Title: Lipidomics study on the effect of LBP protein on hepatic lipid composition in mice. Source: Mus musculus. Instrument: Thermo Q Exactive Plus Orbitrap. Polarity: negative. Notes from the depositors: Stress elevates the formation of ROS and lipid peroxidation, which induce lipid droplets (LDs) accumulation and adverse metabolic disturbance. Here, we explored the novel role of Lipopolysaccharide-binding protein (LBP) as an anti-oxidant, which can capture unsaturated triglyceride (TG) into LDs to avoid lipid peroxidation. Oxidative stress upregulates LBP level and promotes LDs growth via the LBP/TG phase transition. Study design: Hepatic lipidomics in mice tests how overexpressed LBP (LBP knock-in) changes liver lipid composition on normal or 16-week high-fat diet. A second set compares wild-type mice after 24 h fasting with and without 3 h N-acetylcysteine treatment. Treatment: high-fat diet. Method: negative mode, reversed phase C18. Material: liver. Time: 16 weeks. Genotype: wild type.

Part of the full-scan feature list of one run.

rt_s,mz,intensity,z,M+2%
941,262.8779,1.8e5,-,-
941,1397.9405,1.0e5,1,47
941,325.8598,5.5e4,-,-
942,1445.9375,2.8e5,1,-
942,1513.9257,9.0e4,1,-
942,223.0263,5.6e4,-,-
943,252.7758,4.2e5,-,-
943,254.7728,2.4e5,-,-
943,266.7624,1.6e5,-,-
943,763.5713,1.2e5,1,-
943,344.7107,8.4e4,-,-
943,1639.8653,4.7e4,-,-
945,1607.9277,1.8e5,1,66
945,1529.9107,1.6e5,1,53
945,1549.8915,1.3e5,1,44
945,362.4924,1.2e5,-,-
945,298.8526,1.1e5,-,-
945,362.7435,1.0e5,-,-
945,1533.9211,9.1e4,1,-
945,255.8202,8.3e4,-,-
945,1617.8793,8.0e4,1,-
945,845.4781,7.7e4,1,-
945,1675.9123,7.4e4,1,78
945,1487.9221,6.8e4,1,-
945,494.1027,6.8e4,-,-
945,513.3763,6.0e4,-,-
945,225.1475,6.0e4,-,-
945,376.8885,5.5e4,-,-
945,313.1999,5.3e4,-,-
945,1597.8993,5.0e4,1,-
945,362.7570,4.5e4,-,-
946,390.9041,1.0e5,-,-
946,257.8172,6.9e4,-,-
946,217.1060,6.7e4,-,-
946,363.8737,6.0e4,-,-
946,1555.9172,5.8e4,-,-
946,313.8361,5.7e4,-,-
946,243.0855,5.7e4,-,-
946,253.1425,5.1e4,-,-
946,271.1533,4.9e4,-,-
946,700.4778,4.7e4,-,-
948,204.9385,1.5e5,-,-
948,314.2397,9.4e4,-,-
948,1556.9217,9.1e4,1,-
948,255.1582,8.6e4,-,-
948,768.7044,5.9e4,-,-
948,203.0905,4.7e4,-,-
948,342.2344,4.6e4,-,-
949,1497.9681,4.2e5,1,49
949,1565.9565,1.4e5,1,48
949,493.2387,4.9e4,-,-
949,504.1319,4.4e4,-,-
950,513.3398,6.7e4,-,-
952,1501.9974,1.1e5,1,-
952,335.8887,7.1e4,-,-
952,279.8547,7.0e4,-,-
952,572.8496,6.2e4,-,-
953,301.5408,1.7e5,-,-
953,582.8773,9.9e4,-,-
953,332.9195,5.5e4,-,-
953,472.8304,5.0e4,-,-
954,462.8750,1.8e5,-,-
954,514.8897,1.6e5,-,-
954,530.8621,1.3e5,-,-
954,656.8813,9.6e4,-,-
954,444.8883,8.0e4,-,-
954,322.9019,5.9e4,-,-
956,306.9169,2.8e5,-,-
956,442.8910,2.2e5,-,-
956,588.8944,1.8e5,-,-
956,598.8502,9.7e4,-,-
956,468.8936,8.3e4,-,-
956,376.9010,8.1e4,-,-
956,504.8616,7.3e4,-,-
956,452.8459,7.2e4,-,-
956,1463.9886,6.6e4,-,-
956,646.8530,6.3e4,-,-
956,432.8621,6.0e4,-,-
956,568.8365,5.6e4,-,-
956,298.8852,5.6e4,-,-
956,714.8401,5.3e4,-,-
956,524.8450,5.2e4,-,-
957,520.9066,3.4e5,-,-
957,510.8781,1.7e5,-,-
957,578.8655,1.2e5,-,-
957,308.9139,9.6e4,-,-
957,666.8371,7.6e4,-,-
957,536.8805,7.2e4,-,-
957,512.8751,7.1e4,-,-
957,214.9922,6.5e4,-,-
957,650.8647,6.4e4,-,-
957,272.8334,6.1e4,-,-
957,500.8492,5.9e4,-,-
957,588.8216,5.3e4,-,-
957,429.8568,4.9e4,-,-
959,374.9039,2.3e5,-,-
959,368.8870,1.1e5,-,-
959,436.8748,9.6e4,-,-
959,316.8722,6.8e4,-,-
959,400.9064,6.6e4,-,-
959,466.8389,6.0e4,-,-
959,453.9229,4.4e4,-,-
960,216.0047,1.6e5,-,-
960,240.9267,6.1e4,-,-
960,724.8685,5.7e4,-,-
960,562.1456,5.3e4,-,-
960,317.9490,4.7e4,-,-
961,457.3141,1.3e5,-,-
963,260.7699,4.4e5,-,-
963,1541.9568,2.4e5,1,53
963,301.5437,1.8e5,-,-
963,1399.9565,1.6e5,1,37
963,1143.5992,1.3e5,-,-
963,1609.9454,1.3e5,1,53
963,358.6978,1.1e5,-,-
963,1531.9244,8.7e4,1,76
963,579.2382,6.4e4,-,-
963,241.1790,6.1e4,-,-
963,226.7991,5.6e4,-,-
963,1619.8951,5.5e4,-,-
963,1601.8919,4.7e4,-,-
963,504.1314,4.4e4,-,-
964,356.7001,4.0e5,-,-
964,252.7758,2.9e5,-,-
964,264.7647,2.7e5,-,-
964,1515.9419,6.3e4,1,-
964,217.9963,4.7e4,-,-
964,215.0270,4.7e4,-,-
965,1499.9838,2.6e5,1,45
965,1567.9700,6.6e4,1,-
965,1421.9372,5.3e4,-,-
965,283.2258,4.6e4,-,-
967,455.0988,7.6e4,-,-
967,1504.0131,4.6e4,-,-
967,430.9251,4.6e4,-,-
967,270.7987,4.6e4,-,-
967,443.8278,4.5e4,-,-
970,384.8594,1.3e5,-,-
970,503.8782,9.4e4,-,-
970,313.8636,6.7e4,-,-
970,425.8624,6.1e4,-,-
970,536.8803,5.9e4,-,-
970,520.8333,5.7e4,-,-
970,300.9000,5.4e4,-,-
971,435.8910,1.8e5,1,-
971,238.9298,1.7e5,-,-
971,306.9352,6.0e4,-,-
971,500.8231,5.7e4,-,-
971,385.9363,5.0e4,-,-
972,378.9157,3.2e5,-,-
972,334.1364,4.9e4,-,-
972,207.8349,4.6e4,-,-
974,362.9384,1.1e5,-,-
975,326.9009,2.7e5,-,-
975,446.9028,2.1e5,-,-
975,240.9267,5.2e4,-,-
975,411.8782,4.8e4,-,-
976,806.6214,1.1e5,-,-
976,507.8724,8.5e4,1,-
976,215.0237,6.2e4,-,-
978,439.8852,1.6e5,-,-
978,401.1201,9.7e4,-,-
978,469.1068,5.6e4,-,-
979,1401.9708,3.3e5,1,41
979,1455.0041,1.9e5,1,17
979,1423.9517,1.4e5,1,-
979,1518.9578,4.6e4,-,-
981,805.6186,2.0e5,-,-
981,1480.0143,1.7e5,1,-
981,364.8750,5.8e4,-,-
981,401.9227,5.5e4,-,-
981,807.6199,5.3e4,-,-
982,216.0047,1.7e5,-,-
982,247.8079,6.4e4,-,-
982,440.8857,5.3e4,-,-
983,245.1011,4.6e4,-,-
983,296.2291,4.6e4,-,-
985,214.9922,5.9e4,-,-
988,402.8821,1.2e5,-,-
989,395.8907,5.5e4,-,-
989,226.0886,4.6e4,-,-
990,379.2659,3.0e5,-,-
990,239.9011,2.5e5,-,-
990,361.1607,2.2e5,1,-
990,236.1035,1.2e5,-,-
990,226.9639,1.1e5,-,-
990,221.1528,7.8e4,-,-
990,309.1689,7.3e4,-,-
990,282.2499,5.3e4,-,-
990,406.8778,4.6e4,-,-
990,284.1928,4.5e4,-,-
992,1003.8475,8.5e4,-,-
992,214.9529,5.1e4,-,-
992,229.1789,4.8e4,-,-
993,1403.9859,3.2e5,1,37
993,1425.9655,9.6e4,1,-
993,404.8791,7.3e4,-,-
994,976.8283,3.1e5,-,-
994,214.9982,1.6e5,-,-
994,1429.9991,9.5e4,1,42
996,588.6873,2.3e5,-,-
996,586.6852,1.5e5,-,-
996,587.6865,9.5e4,-,-
996,350.1230,7.0e4,-,-
996,443.0669,4.5e4,-,-
997,313.8633,8.3e4,-,-
997,252.7758,7.6e4,-,-
997,415.0393,5.7e4,-,-
997,578.8655,5.4e4,-,-
997,386.8565,4.9e4,-,-
997,1456.0140,4.9e4,1,-
997,500.8230,4.8e4,-,-
997,227.1632,4.6e4,-,-
997,207.8679,4.6e4,-,-
997,203.0078,4.5e4,-,-
999,520.9066,2.0e5,-,-
999,439.8852,1.5e5,-,-
999,442.8910,1.2e5,-,-
999,510.8778,1.1e5,-,-
999,588.8941,8.5e4,-,-
999,323.1042,8.4e4,-,-
999,296.8881,6.8e4,-,-
999,443.8622,6.4e4,-,-
999,507.8722,6.0e4,-,-
999,468.8934,6.0e4,-,-
999,530.8622,6.0e4,-,-
999,401.9225,4.6e4,-,-
1000,218.9811,4.5e4,-,-
1004,333.1330,2.9e5,-,-
1004,902.8126,1.1e5,1,-
1004,334.8952,5.4e4,-,-
1004,214.9879,4.8e4,-,-
1004,207.1008,4.7e4,-,-
1005,928.8281,6.5e4,-,-
1005,214.9502,6.1e4,-,-
1007,243.1219,8.4e4,-,-
1007,268.0052,5.2e4,-,-
1007,209.9250,4.9e4,-,-
1008,344.1329,1.2e5,1,-
1008,225.9581,7.5e4,-,-
1008,312.2239,7.0e4,-,-
1008,230.0472,6.8e4,-,-
1008,404.9263,6.8e4,3,-
1008,336.9393,6.3e4,-,-
1008,215.0676,6.0e4,-,-
1008,215.1633,5.5e4,-,-
1008,223.0263,5.1e4,-,-
1010,289.8831,5.7e4,-,-
1010,323.1840,4.6e4,-,-
1012,1097.9141,1.5e5,-,-
1012,228.1585,5.4e4,-,-
1012,443.0670,5.0e4,-,-
1014,485.3451,2.8e5,-,-
1014,443.2983,1.1e5,-,-
1015,316.8720,5.8e4,-,-
1015,386.8565,5.0e4,-,-
1016,333.1329,2.6e5,1,-
1016,435.8909,1.7e5,1,-
1016,299.9583,7.9e4,-,-
1016,213.1478,5.9e4,-,-
1018,468.8932,7.0e4,-,-
1018,375.8753,6.8e4,-,-
1018,364.8750,6.7e4,-,-
1018,507.8723,6.5e4,-,-
1019,384.9327,4.2e5,-,-
1019,306.9168,2.2e5,-,-
1019,371.8982,1.9e5,-,-
1019,520.9064,1.8e5,-,-
1019,439.8853,1.6e5,1,-
1019,238.9297,1.6e5,-,-
1019,374.9039,1.5e5,-,-
1019,446.9030,1.4e5,-,-
1019,442.8909,1.2e5,-,-
1019,510.8778,1.1e5,-,-
1019,462.8750,1.1e5,-,-
1019,956.8594,9.9e4,1,-
1019,503.8780,9.0e4,-,-
1019,296.8879,8.9e4,-,-
1019,401.1200,8.1e4,-,-
1019,368.8873,7.9e4,-,-
1019,514.8899,7.2e4,-,-
1019,215.0235,5.9e4,-,-
1019,530.8620,5.3e4,-,-
1019,469.1065,5.0e4,-,-
1019,444.8877,4.7e4,-,-
1019,292.7710,4.6e4,-,-
1021,930.8444,3.3e5,1,20
1021,252.7758,1.3e5,-,-
1021,331.8825,5.4e4,-,-
1022,289.1272,5.4e4,-,-
1023,527.3914,9.3e4,-,-
1023,285.9065,9.2e4,-,-
1023,243.1945,6.0e4,-,-
1023,214.9483,5.9e4,-,-
1025,405.2647,1.0e5,-,-
1025,364.7302,5.8e4,-,-
1025,366.7293,4.6e4,-,-
1025,249.1476,4.6e4,-,-
1026,377.2701,2.3e5,1,-
1026,294.1769,1.2e5,-,-
1026,242.1743,1.1e5,-,-
1026,491.3561,9.2e4,1,-
1026,231.1220,4.7e4,-,-
1029,919.8477,1.0e5,-,-
1030,384.9327,3.4e5,1,-
1031,520.9064,1.8e5,-,-
1031,442.8910,1.7e5,-,-
1031,229.8723,1.7e5,-,-
1031,446.9028,1.2e5,-,-
1031,443.8623,1.0e5,-,-
1031,398.8519,6.0e4,-,-
1031,240.9268,5.8e4,-,-
1031,453.9376,4.6e4,-,-
1031,388.8718,4.6e4,-,-
1031,307.8533,4.5e4,-,-
1033,452.9197,3.1e5,-,-
1033,877.6577,1.7e5,1,34
1033,500.8232,1.3e5,-,-
1033,384.8592,1.1e5,-,-
1033,462.8748,9.3e4,-,-
1033,530.8620,6.1e4,-,-
1033,316.8721,5.3e4,-,-
1033,468.8933,5.0e4,-,-
1033,208.9427,4.9e4,-,-
1034,374.9039,1.9e5,-,-
1034,252.7757,1.3e5,-,-
1034,578.8656,7.3e4,-,-
1034,656.8812,6.0e4,-,-
1034,297.1686,5.1e4,-,-
1034,298.8525,4.7e4,-,-
1036,588.8938,1.1e5,-,-
1036,313.8635,1.1e5,-,-
1036,254.7728,9.8e4,-,-
1036,364.8750,9.5e4,-,-
1036,514.8895,9.1e4,-,-
1036,333.9357,6.3e4,-,-
1036,466.8388,4.7e4,-,-
1037,958.8766,1.4e5,-,-
1037,292.7711,5.2e4,-,-
1037,285.1686,4.8e4,-,-
1038,216.0048,1.8e5,-,-
1038,329.2311,7.1e4,-,-
1040,362.7338,9.6e4,-,-
1040,364.7306,6.7e4,-,-
1040,429.1476,5.2e4,-,-
1041,366.7291,4.7e4,-,-
1042,207.8680,5.7e4,-,-
1042,287.7712,4.5e4,-,-
1044,503.8783,1.1e5,-,-
1045,442.8911,1.8e5,-,-
1045,238.9298,1.8e5,-,-
1045,520.9066,1.7e5,-,-
1045,578.8658,8.9e4,-,-
1045,436.8744,7.4e4,-,-
1045,444.8882,6.6e4,-,-
1045,368.8870,6.5e4,-,-
1045,231.8692,6.3e4,-,-
1045,330.8651,5.2e4,-,-
1045,453.9377,4.6e4,-,-
1046,214.9491,5.1e4,-,-
1046,656.8813,4.9e4,-,-
1046,504.8614,4.5e4,-,-
1048,466.8388,5.2e4,-,-
1049,510.8778,1.2e5,-,-
1049,262.8046,6.1e4,-,-
1049,300.9000,5.4e4,-,-
1049,562.1456,5.1e4,-,-
1049,511.8491,4.5e4,-,-
1051,374.9039,1.7e5,-,-
1051,376.9010,5.8e4,-,-
1051,568.8369,5.4e4,-,-
1051,434.8594,5.2e4,-,-
1051,366.8720,5.2e4,-,-
1051,452.8458,5.0e4,-,-
1051,927.8123,4.5e4,-,-
1052,919.7050,1.8e5,1,31
1052,206.9406,7.4e4,-,-
1052,380.2688,7.0e4,-,-
1052,215.0237,5.4e4,-,-
1055,375.7111,2.4e5,-,-
1055,264.7647,2.2e5,-,-
1055,377.7080,1.6e5,-,-
1055,358.6978,1.3e5,-,-
1055,379.7069,8.5e4,-,-
1055,285.7731,6.8e4,-,-
1055,283.7760,6.6e4,-,-
1055,275.8777,6.2e4,-,-
1056,266.7624,1.0e5,-,-
1056,375.8754,7.8e4,-,-
1056,215.0270,4.6e4,-,-
1058,308.9141,1.0e5,-,-
1058,202.0127,9.3e4,-,-
1058,987.7851,5.1e4,-,-
1059,432.8622,7.7e4,-,-
1059,469.9098,4.7e4,-,-
1062,315.8311,7.3e4,-,-
1062,317.8289,6.5e4,-,-
1062,323.9070,5.1e4,-,-
1062,502.8463,4.4e4,-,-
1063,265.8490,7.0e4,-,-
